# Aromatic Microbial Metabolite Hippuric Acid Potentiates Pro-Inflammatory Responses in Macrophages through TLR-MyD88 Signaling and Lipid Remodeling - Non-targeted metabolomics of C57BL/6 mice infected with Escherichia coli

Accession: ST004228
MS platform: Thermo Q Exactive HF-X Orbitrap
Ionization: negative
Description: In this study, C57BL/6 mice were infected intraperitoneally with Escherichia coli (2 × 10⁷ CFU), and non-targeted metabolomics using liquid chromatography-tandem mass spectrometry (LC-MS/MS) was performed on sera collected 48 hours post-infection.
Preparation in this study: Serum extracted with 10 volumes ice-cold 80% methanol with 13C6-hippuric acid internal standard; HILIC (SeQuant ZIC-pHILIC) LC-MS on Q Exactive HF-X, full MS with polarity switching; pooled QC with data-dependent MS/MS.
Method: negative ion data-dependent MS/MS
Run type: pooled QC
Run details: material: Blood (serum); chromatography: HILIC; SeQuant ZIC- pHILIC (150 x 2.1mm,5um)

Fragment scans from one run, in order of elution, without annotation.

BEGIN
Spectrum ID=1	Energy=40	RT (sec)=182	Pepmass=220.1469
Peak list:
55.0471,11
79.9262,9
91.0221,26
148.0531,86
182.8878,12
204.2307,11
205.1026,23
205.1234,302
205.1451,16
220.1471,1000
END

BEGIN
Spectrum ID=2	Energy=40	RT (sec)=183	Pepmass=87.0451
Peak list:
68.2676,374
74.6995,381
87.0451,1000
END

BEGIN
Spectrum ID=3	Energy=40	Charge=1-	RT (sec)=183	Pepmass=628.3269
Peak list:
70.0528,151
78.9589,1000
125.0014,271
152.9955,838
214.9568,195
271.3054,195
481.2371,495
599.2840,202
END

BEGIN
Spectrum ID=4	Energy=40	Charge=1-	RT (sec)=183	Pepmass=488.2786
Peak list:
78.9591,228
96.9696,44
152.9955,223
208.0389,58
279.2330,1000
279.2679,40
304.2559,24
488.2779,255
END

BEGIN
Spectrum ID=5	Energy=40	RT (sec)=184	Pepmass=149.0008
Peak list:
74.9903,64
78.9590,1000
96.9692,76
134.0241,63
148.9991,657
END

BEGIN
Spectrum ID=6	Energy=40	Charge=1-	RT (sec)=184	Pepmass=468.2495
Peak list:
72.0309,50
78.9591,1000
84.1117,50
96.9694,129
111.9569,102
125.0013,326
152.9957,104
180.0191,223
181.0260,56
195.0059,75
255.2340,373
304.2637,56
403.7697,60
END

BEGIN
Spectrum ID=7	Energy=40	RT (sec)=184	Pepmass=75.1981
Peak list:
56.5284,911
59.9232,891
72.8030,1000
END

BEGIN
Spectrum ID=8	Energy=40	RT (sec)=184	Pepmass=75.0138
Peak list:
58.4009,1000
END

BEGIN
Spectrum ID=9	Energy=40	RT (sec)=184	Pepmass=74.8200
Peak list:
55.4259,1000
END

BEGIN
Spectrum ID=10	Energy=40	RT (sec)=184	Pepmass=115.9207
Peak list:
99.9259,441
115.9207,1000
END

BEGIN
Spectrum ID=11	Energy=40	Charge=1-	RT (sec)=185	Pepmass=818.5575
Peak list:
70.9259,89
78.9591,480
125.0007,356
136.8292,89
152.9957,118
202.8351,93
255.2338,711
279.2327,1000
288.2868,86
419.2600,121
521.4139,102
697.4816,156
756.5491,124
END

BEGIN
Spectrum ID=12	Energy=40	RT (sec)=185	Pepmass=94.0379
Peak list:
50.9205,15
66.0351,18
66.0428,31
76.9700,186
94.0379,1000
END

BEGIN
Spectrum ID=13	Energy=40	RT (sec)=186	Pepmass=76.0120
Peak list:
52.5533,197
76.0120,1000
END

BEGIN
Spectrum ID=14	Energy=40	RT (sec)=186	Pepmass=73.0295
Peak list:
73.0295,1000
END

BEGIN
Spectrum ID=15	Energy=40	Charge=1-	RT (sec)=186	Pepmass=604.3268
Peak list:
78.9588,975
152.9956,908
227.0276,1000
303.2342,630
304.2467,660
457.2362,691
499.1781,380
END

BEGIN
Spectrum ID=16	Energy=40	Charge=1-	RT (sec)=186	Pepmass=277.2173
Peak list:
59.0135,97
80.9650,64
110.0819,27
110.9880,28
130.0512,63
160.0768,37
205.1586,31
258.9210,30
277.2174,1000
END

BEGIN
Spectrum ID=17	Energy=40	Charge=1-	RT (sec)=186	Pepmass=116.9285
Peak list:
66.0099,32
100.9259,1000
113.1853,25
114.9093,26
END

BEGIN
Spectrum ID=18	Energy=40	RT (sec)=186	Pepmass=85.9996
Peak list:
67.4459,15
85.9996,1000
END

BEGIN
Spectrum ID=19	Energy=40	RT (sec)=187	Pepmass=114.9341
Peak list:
69.9353,15
90.9456,16
97.9314,305
114.9341,1000
END

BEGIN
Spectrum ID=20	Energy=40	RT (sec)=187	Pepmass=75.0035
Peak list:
71.7761,1000
END

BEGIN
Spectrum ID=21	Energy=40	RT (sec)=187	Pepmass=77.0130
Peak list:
59.9671,1000
59.9851,802
77.0132,513
END

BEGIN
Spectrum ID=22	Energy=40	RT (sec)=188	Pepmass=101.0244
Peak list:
57.0344,1000
END

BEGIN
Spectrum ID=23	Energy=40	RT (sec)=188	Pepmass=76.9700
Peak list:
59.9671,28
59.9852,14
76.9700,1000
END

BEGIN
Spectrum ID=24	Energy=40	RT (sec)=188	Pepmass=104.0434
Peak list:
58.0376,650
60.0171,833
68.7234,377
94.7341,462
104.0435,1000
END

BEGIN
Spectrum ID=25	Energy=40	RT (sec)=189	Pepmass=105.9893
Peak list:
59.9964,918
78.9591,1000
84.1724,153
105.9901,185
END

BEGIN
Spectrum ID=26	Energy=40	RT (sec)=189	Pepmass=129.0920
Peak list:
61.9425,292
66.8129,226
85.0293,679
89.6746,316
90.1319,257
129.0921,1000
END

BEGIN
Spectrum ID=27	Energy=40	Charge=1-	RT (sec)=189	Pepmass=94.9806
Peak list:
67.1180,22
76.9697,27
77.9696,1000
79.9571,20
END

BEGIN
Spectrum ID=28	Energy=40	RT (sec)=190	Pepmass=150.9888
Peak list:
63.9623,104
71.0921,12
74.9909,63
76.9702,26
78.9590,57
78.9860,254
80.9633,12
91.0189,18
93.0009,20
107.0498,21
108.0214,24
108.0455,17
121.0297,12
122.9853,16
134.9574,35
136.0166,294
150.9889,1000
END

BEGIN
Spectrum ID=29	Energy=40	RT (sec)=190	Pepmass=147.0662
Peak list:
97.0381,706
147.0660,1000
END

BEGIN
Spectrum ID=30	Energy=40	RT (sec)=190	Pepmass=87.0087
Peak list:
66.6975,183
87.0090,1000
END

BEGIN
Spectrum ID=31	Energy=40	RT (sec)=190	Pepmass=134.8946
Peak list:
58.9565,7
99.9258,58
134.8947,1000
END

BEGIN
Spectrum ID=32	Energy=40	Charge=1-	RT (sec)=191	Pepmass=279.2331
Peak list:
59.0136,7
96.9601,17
99.9259,5
100.9334,6
115.9204,9
116.9289,5
279.2332,1000
END

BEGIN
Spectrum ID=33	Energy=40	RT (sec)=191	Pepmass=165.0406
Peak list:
74.9907,80
91.0218,38
93.0011,29
121.0295,129
147.0450,30
147.8928,34
149.0095,1000
165.0415,197
END

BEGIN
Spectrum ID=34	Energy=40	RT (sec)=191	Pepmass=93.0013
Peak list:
65.0396,1000
74.9908,693
76.9877,347
END

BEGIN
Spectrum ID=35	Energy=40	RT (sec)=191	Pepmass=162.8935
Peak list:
69.9359,8
78.9589,22
89.0428,12
116.9207,50
133.0658,53
145.8907,56
147.0316,8
147.0820,15
162.8935,1000
END

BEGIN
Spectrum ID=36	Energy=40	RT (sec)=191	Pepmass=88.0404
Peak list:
88.0119,301
88.0404,1000
88.0466,129
END

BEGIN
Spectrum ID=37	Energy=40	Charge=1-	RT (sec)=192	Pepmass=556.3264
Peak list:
78.9591,711
85.0846,77
85.0901,72
103.0122,67
125.0007,248
152.9822,103
152.9959,779
180.0187,259
255.2333,1000
260.8285,70
304.2553,81
409.2359,581
435.2516,228
END

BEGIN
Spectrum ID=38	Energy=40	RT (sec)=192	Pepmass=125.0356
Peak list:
109.8457,413
125.0358,1000
END

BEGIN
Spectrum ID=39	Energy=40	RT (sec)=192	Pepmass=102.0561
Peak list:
59.0137,465
73.0295,688
102.0564,1000
END

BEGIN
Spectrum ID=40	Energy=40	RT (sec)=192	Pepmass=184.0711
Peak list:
83.0598,30
138.0653,39
140.0814,1000
184.0713,729
END

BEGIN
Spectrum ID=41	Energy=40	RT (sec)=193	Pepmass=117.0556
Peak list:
99.9258,1000
117.0566,26
END

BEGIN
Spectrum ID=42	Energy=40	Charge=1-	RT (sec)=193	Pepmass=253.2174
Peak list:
209.1543,11
253.2176,1000
END

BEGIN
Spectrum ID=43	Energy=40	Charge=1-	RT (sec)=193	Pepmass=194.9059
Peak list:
62.0034,20
79.0187,28
79.9572,25
107.0136,62
116.9287,43
117.9288,107
125.0245,62
135.0089,247
153.0192,82
160.8922,81
177.8953,1000
178.9031,148
181.0018,837
END

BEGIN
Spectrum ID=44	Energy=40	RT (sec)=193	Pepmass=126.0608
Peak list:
64.9214,155
107.7980,178
112.1173,185
126.0610,1000
END

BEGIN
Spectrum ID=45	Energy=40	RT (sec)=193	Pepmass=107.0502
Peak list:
58.7353,19
65.7641,15
66.7261,17
71.7571,17
89.6249,17
107.0502,1000
END

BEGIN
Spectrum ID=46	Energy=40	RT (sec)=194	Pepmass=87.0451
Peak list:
72.2941,256
78.3825,298
87.0453,1000
END

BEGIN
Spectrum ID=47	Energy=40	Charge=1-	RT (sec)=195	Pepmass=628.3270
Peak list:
78.9585,922
216.5957,833
248.3618,871
335.4349,1000
547.9524,870
END

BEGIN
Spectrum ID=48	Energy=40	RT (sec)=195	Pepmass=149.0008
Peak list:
78.9591,1000
148.9988,696
END

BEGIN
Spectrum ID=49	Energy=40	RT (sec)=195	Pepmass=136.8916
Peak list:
65.0014,28
93.0346,22
99.9257,56
117.0166,20
136.8917,1000
END

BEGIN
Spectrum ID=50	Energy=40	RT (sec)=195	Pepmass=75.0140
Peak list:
58.6386,1000
59.7141,723
59.9678,731
60.6640,833
61.4245,794
END

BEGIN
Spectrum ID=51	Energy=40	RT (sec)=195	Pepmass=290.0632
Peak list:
61.9882,1000
65.5742,54
87.2427,55
116.9283,61
199.8511,97
END
